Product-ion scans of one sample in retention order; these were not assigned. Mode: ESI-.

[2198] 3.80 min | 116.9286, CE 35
59.0135 8
100.9256 100

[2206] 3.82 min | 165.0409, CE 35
41.9983 2
59.0137 1
59.9672 1
67.0299 2
74.9905 32
91.0218 9
92.0266 4
92.0584 32
93.0011 17
93.0344 2
93.0618 100
121.0292 6
149.0092 34
165.0405 5

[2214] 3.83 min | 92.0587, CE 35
59.0136 100
60.9231 1
65.0143 5
92.0586 2

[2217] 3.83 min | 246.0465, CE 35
59.0136 20
61.9881 4
83.9306 8
92.0584 100
101.9413 3
103.9563 2
123.9018 8
125.9413 3
143.9517 8
161.9622 2
164.0431 13
203.9729 4

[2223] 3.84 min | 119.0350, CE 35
59.0136 100

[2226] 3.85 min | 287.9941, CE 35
59.0136 100
60.0169 14
143.9517 2
144.9519 2
204.9736 2
228.9739 1

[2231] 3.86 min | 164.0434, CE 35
92.0584 100

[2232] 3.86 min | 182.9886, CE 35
68.9955 100
112.9853 34

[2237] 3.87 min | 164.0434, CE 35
40.0190 2
41.9982 2
42.9994 2
59.0136 1
61.0027 1
67.0300 1
73.0113 1
74.9501 1
74.9905 30
91.0218 11
92.0266 2
92.0584 33
93.0011 21
93.0344 4
93.0618 100
105.1072 1
121.0292 7
149.0092 37

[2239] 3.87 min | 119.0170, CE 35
59.0136 100

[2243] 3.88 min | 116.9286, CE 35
59.0136 1
99.9255 100
116.9282 55

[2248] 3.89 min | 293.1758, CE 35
59.0136 2
61.9881 4
71.0136 16
96.9598 19
99.0086 3
136.0890 42
148.0523 2
164.0840 2
177.0917 9
192.1152 24
193.1594 53
194.1628 2
205.1230 7
218.0944 2
220.1465 52
221.1543 100
236.1050 51
249.1857 10
293.1761 10

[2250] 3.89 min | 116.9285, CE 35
59.0136 8
99.9253 1
100.9257 100

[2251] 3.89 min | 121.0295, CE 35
59.0136 100
60.0170 4
61.0178 35
77.0544 2
92.0265 2
121.0293 5

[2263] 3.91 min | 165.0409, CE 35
40.0190 1
41.9983 2
42.9994 2
59.0135 1
59.9671 2
65.9983 2
67.0300 2
73.0113 1
74.9905 35
91.0218 10
92.0265 3
92.0585 37
93.0011 19
93.0344 3
93.0618 100
116.8584 1
121.0292 8
149.0092 35
155.1288 1
165.0406 4

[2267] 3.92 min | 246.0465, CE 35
59.0136 23
61.9881 3
83.9306 6
92.0584 100
101.9412 3
116.9282 1
123.9018 8
125.9412 3
143.9518 10
161.9625 2
164.0431 14
203.9728 5

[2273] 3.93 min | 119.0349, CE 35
59.0136 100

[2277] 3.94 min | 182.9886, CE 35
40.0190 1
59.0136 1
68.9955 100
94.9750 1
112.9853 34

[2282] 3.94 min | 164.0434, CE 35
40.0189 1
92.0584 100

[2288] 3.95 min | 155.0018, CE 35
59.0136 100
76.9698 1

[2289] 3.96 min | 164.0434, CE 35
41.9982 2
42.9994 5
54.0383 1
59.0135 2
59.9671 2
74.9905 37
91.0219 11
92.0266 4
92.0584 33
93.0011 18
93.0343 4
93.0618 100
103.0460 1
121.0292 9
149.0092 39

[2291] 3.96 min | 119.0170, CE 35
59.0136 100

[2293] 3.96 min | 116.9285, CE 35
59.0136 1
99.9255 100
116.9283 54

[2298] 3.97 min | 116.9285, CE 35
59.0136 9
100.9257 100

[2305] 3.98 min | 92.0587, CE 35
44.2919 1
46.5208 1
49.4419 1
49.8289 2
59.0136 100
59.6186 1
65.0143 4
67.4725 1
71.4631 2
74.3662 1
78.7843 2

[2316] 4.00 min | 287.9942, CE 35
59.0136 100
143.9518 4
203.9728 4
227.9729 2

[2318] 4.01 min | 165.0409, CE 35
41.9983 1
42.9993 5
59.0136 2
59.9671 3
64.8866 1
65.9494 1
67.0301 1
73.0114 2
74.9905 42
87.0759 1
91.0218 11
92.0265 6
92.0584 31
93.0011 22
93.0343 3
93.0617 100
121.0292 9
149.0092 42
165.0402 4

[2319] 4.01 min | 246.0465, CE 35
49.0712 1
59.0136 22
61.9881 5
83.9306 7
87.0084 1
92.0584 100
101.9411 2
103.9565 3
123.9018 8
125.9413 3
143.9517 12
161.9625 4
164.0431 11
167.8068 1
185.9626 1
203.9729 6

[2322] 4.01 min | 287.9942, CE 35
59.0136 100
60.0169 12
143.9517 1
144.9519 2
204.9734 3
228.9740 2

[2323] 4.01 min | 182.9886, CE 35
59.0136 1
68.9955 100
94.9751 1
112.9853 34

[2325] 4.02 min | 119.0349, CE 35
59.0136 100

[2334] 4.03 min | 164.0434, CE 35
40.0189 1
92.0584 100

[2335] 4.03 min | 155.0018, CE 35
59.0136 100
76.9698 1

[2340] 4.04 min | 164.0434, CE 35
40.0189 2
41.9983 2
42.9994 7
43.0244 1
45.8999 2
59.0136 3
59.9671 2
61.9883 1
67.0300 2
73.0895 1
74.9905 49
91.0218 14
92.0265 5
92.0584 35
93.0011 24
93.0343 4
93.0617 100
103.0461 1
103.8543 2
105.0171 2
121.0292 12
129.0441 1
149.0092 53

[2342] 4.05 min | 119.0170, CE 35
59.0136 100

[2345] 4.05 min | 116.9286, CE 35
59.0136 2
99.9255 100
116.9283 55

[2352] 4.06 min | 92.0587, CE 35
59.0136 100
60.0621 2
65.0143 4
66.9467 2
92.0586 2

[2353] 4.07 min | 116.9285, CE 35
50.7276 2
59.0136 7
100.9257 100

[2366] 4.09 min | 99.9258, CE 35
59.0136 100
99.9256 1

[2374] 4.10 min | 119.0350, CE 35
59.0136 100

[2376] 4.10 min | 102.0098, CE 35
41.9982 100
59.0136 6

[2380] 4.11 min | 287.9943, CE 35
59.0136 100
143.9517 4
203.9727 4
227.9729 2

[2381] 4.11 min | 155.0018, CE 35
59.0136 100
76.9698 1

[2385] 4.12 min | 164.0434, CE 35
40.0190 1
92.0584 100

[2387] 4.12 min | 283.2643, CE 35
59.0135 2
283.2635 100

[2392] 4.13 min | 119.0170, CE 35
59.0135 100

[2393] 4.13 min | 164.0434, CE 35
41.9982 3
42.9994 15
50.9735 2
59.0136 5
59.9671 3
67.0300 3
74.9905 68
91.0218 17
92.0265 7
92.0584 33
93.0011 41
93.0344 6
93.0618 100
100.1319 2
121.0292 16
149.0092 74

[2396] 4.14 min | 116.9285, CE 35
59.0136 1
99.9255 100
116.9282 54

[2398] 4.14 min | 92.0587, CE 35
45.9496 2
59.0136 100
65.0142 6
79.0027 2

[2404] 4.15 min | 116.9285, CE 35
59.0136 11
100.9257 100

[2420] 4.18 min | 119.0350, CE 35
59.0136 100

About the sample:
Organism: Homo sapiens
Mass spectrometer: Thermo Orbitrap Fusion Lumos Tribrid
Preparation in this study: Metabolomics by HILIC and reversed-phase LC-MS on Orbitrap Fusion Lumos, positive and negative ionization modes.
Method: HILIC negative mode
Material: CAR-T cells
Treatment: rapamycin (mTOR inhibitor)
Health: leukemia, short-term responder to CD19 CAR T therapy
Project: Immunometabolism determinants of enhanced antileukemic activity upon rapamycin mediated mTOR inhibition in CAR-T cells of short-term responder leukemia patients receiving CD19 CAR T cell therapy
